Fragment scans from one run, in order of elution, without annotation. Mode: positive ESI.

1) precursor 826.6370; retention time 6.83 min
184.074|0.139 766.581|0.011 768.587|1.000 826.628|0.216

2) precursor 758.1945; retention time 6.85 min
86.098|0.012 125.000|0.023 184.074|1.000 185.076|0.042 740.611|0.011 756.152|0.021

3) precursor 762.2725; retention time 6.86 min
86.098|0.028 125.000|0.055 184.073|1.000 185.076|0.367 186.078|0.117 497.341|0.013
759.145|0.016 760.137|0.043 760.586|0.011

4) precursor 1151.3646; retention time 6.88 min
184.074|0.077 599.498|0.026 723.490|0.065 744.572|0.010 746.586|0.018 747.598|0.011
758.581|0.012 760.581|0.956 761.585|0.125 762.594|0.024 774.588|0.012 782.563|1.000
783.572|0.105 784.577|0.016 1151.356|0.290

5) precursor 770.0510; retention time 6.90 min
124.999|0.011 184.073|0.438 185.076|0.056 628.533|0.024 760.580|0.677 761.584|1.000
762.587|0.490 763.590|0.015

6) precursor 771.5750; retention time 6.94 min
184.073|1.000 185.076|0.148 599.497|0.048 723.490|0.064 760.582|0.458 761.584|0.053
769.121|0.029

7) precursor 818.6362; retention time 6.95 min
184.074|0.159 633.579|0.019 760.582|1.000 810.597|0.021

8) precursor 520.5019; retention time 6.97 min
224.237|0.023 236.237|0.127 252.262|0.032 254.252|0.024 264.267|0.625 281.056|0.017
282.275|0.051 282.282|0.054 490.511|0.101 502.514|0.023 504.115|0.034 520.508|1.000

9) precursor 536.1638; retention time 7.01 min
73.049|0.025 147.066|0.110 149.046|0.053 207.033|0.043 221.085|0.064 223.067|0.020
265.021|0.057 266.995|0.018 281.052|0.878 297.088|0.022 299.062|0.121 326.966|0.170
341.020|0.108 344.986|0.019 359.034|0.025 415.037|0.257 503.105|0.388 519.142|0.243
536.166|1.000

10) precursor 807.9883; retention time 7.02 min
125.001|0.011 184.074|0.566 185.076|0.058 186.078|0.012 603.526|0.012 625.515|0.058
749.511|0.062 786.599|0.878 787.601|1.000 788.604|0.306 789.610|0.013

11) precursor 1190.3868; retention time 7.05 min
184.073|0.079 259.169|0.050 625.516|0.016 749.502|0.060 760.581|0.061 770.592|0.010
771.629|0.011 772.605|0.030 773.627|0.011 774.591|0.043 782.562|0.025 783.575|0.016
784.583|0.017 786.597|0.989 787.603|0.154 788.612|0.048 799.421|0.010 808.580|1.000
809.581|0.115 810.591|0.098 811.609|0.025 832.582|0.027 833.587|0.021 834.596|0.024
895.575|0.011 1005.576|0.015 1061.612|0.015 1117.703|0.021 1173.772|0.028 1190.380|0.392

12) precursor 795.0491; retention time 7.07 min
184.073|0.175 653.544|0.022 786.597|1.000 787.599|0.059

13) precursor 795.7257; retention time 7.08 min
184.074|0.332 185.076|0.038 653.548|0.012 654.552|0.167 786.598|1.000 787.601|0.935
788.603|0.058

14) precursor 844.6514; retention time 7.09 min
184.074|0.118 786.598|1.000 844.651|0.138

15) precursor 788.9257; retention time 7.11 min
86.098|0.025 125.000|0.056 184.073|1.000 185.076|0.513 186.078|0.241 525.370|0.016
526.376|0.017 786.071|0.108

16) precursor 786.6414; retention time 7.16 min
86.098|0.047 125.000|0.109 184.073|1.000 184.851|0.055 184.865|0.032 184.963|0.070
185.068|0.071 185.169|0.054 502.328|0.038 506.363|0.023 524.369|0.104 603.531|0.042
784.075|0.293

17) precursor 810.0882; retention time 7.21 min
86.099|0.012 125.001|0.020 146.982|0.014 184.074|1.000 185.076|0.010 603.530|0.010
604.533|0.022 626.519|0.066 627.524|0.011 750.508|0.082 751.514|0.016 786.598|0.047
787.603|0.059 788.600|0.052 789.606|0.027 808.000|0.022 808.579|0.043 810.081|0.023

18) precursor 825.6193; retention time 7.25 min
125.001|0.005 184.073|0.142 185.078|0.018 506.365|0.009 524.373|0.010 629.558|0.008
765.486|0.006 766.474|0.024 767.575|0.007 778.532|0.011 812.616|0.108 813.602|0.006
813.624|0.022 814.622|0.014 815.624|0.011 820.630|0.009 821.610|0.013 822.975|0.010
825.614|1.000

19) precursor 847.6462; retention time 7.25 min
184.073|0.197 185.076|0.020 186.077|0.011 760.572|0.007 788.604|0.090 789.605|0.560
834.613|0.007 836.614|0.010 847.657|1.000

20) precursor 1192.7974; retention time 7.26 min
184.074|0.028 259.169|0.220 534.519|0.009 552.534|0.011 759.642|0.023 760.583|0.028
760.633|0.020 761.592|0.015 785.631|0.007 786.599|0.224 787.601|0.085 788.599|0.005
796.593|0.006 812.613|0.188 813.618|0.086 813.676|0.005 814.608|0.006 814.631|0.008
834.592|0.011 841.515|0.014 897.579|0.029 899.610|0.014 951.517|0.017 1007.579|0.090
1045.652|0.006 1063.651|0.131 1101.673|0.006 1101.710|0.008 1119.708|0.110 1175.770|0.059
1188.989|0.006 1192.797|1.000

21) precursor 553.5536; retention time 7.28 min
252.269|0.042 253.272|0.041 264.269|0.442 265.273|0.477 282.279|0.062 283.282|0.079
505.517|0.034 517.517|0.120 535.528|1.000

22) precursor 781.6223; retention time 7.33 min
184.072|0.009 598.549|0.144 640.566|0.021 722.542|0.273 759.627|0.008 781.614|1.000

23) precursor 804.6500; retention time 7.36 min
184.072|0.183 663.568|0.031 746.601|1.000 804.654|0.408

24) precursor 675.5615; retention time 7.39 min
59.062|0.314 184.071|0.189 335.238|0.055 337.272|0.015 337.295|0.015 360.346|0.038
360.363|0.023 360.378|0.008 417.234|0.008 599.490|0.020 640.538|0.041 640.622|0.141
675.559|1.000

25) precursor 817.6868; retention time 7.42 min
184.073|0.290 185.076|0.012 758.558|0.034 759.317|0.011 759.563|0.114 759.632|1.000

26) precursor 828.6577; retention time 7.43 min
184.073|0.146 385.272|0.018 444.324|0.012 770.601|1.000

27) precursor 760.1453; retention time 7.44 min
86.098|0.015 125.000|0.027 184.074|1.000 185.077|0.044 741.622|0.016

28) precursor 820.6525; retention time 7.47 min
184.073|0.198 762.597|1.000

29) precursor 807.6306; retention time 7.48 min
184.073|0.027 504.341|0.007 506.362|0.007 524.367|0.005 605.541|0.007 624.566|0.137
748.557|0.230 788.612|0.022 805.008|0.009 807.630|1.000

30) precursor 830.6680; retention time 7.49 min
184.073|0.126 772.617|1.000 830.668|0.210

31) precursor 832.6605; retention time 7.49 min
184.073|0.135 185.080|0.025 506.366|0.013 554.368|0.030 627.521|0.011 649.508|0.102
773.514|0.113 773.630|0.120 774.614|1.000 788.613|0.043 832.661|0.177

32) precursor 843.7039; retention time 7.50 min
184.074|0.180 767.642|0.014 785.576|0.040 785.650|1.000 838.623|0.012 843.700|0.113

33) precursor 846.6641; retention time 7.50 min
184.073|0.109 788.611|1.000 846.662|0.158

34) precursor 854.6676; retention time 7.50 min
184.073|0.119 788.612|0.016 796.620|1.000 854.671|0.132

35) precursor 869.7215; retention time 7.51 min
184.073|0.180 810.591|0.012 811.588|0.068 811.666|1.000 869.715|0.175

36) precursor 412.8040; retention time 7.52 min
71.073|0.010 118.922|0.015 136.930|0.034 148.884|0.014 148.893|0.007 162.948|0.160
163.952|0.015 180.955|0.052 232.983|0.178 243.130|0.093 250.991|0.091 262.259|0.074
263.249|0.019 292.994|0.082 293.008|0.084 311.013|0.061 319.197|0.419 321.219|0.021
323.236|0.041 337.198|0.084 403.290|0.025 403.319|0.035 403.805|0.158 412.807|1.000

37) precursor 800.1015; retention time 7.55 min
124.998|0.015 146.981|0.020 184.073|0.601 185.077|0.042 186.082|0.018 217.019|0.011
504.346|0.011 605.519|0.012 605.539|0.013 606.542|0.016 627.527|0.098 628.531|0.067
751.521|0.158 752.528|0.096 784.592|0.010 787.597|0.012 788.610|1.000 789.616|0.786
790.615|0.022 791.620|0.034 794.609|0.023 800.104|0.246

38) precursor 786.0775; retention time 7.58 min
86.098|0.013 125.000|0.027 184.074|1.000 185.077|0.018 767.640|0.028 783.126|0.013

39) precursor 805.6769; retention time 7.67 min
184.073|0.237 185.077|0.008 622.484|0.007 664.570|0.009 736.562|0.007 746.613|0.013
747.604|0.103 762.559|0.010 763.589|0.006 773.645|0.019 774.644|0.015 777.532|0.005
788.619|0.035 789.614|0.016 795.622|0.021 795.646|0.009 796.639|0.024 799.653|0.009
800.664|0.016 803.106|0.006 805.670|1.000

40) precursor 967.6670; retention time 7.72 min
184.073|0.141 772.625|0.022 773.532|0.011 773.642|1.000 788.645|0.013 799.663|0.011
967.669|0.195

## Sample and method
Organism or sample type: Homo sapiens
Material: fasted plasma
Clinical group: bipolar disorder (type I)
Method: positive mode QTOF
Dataset: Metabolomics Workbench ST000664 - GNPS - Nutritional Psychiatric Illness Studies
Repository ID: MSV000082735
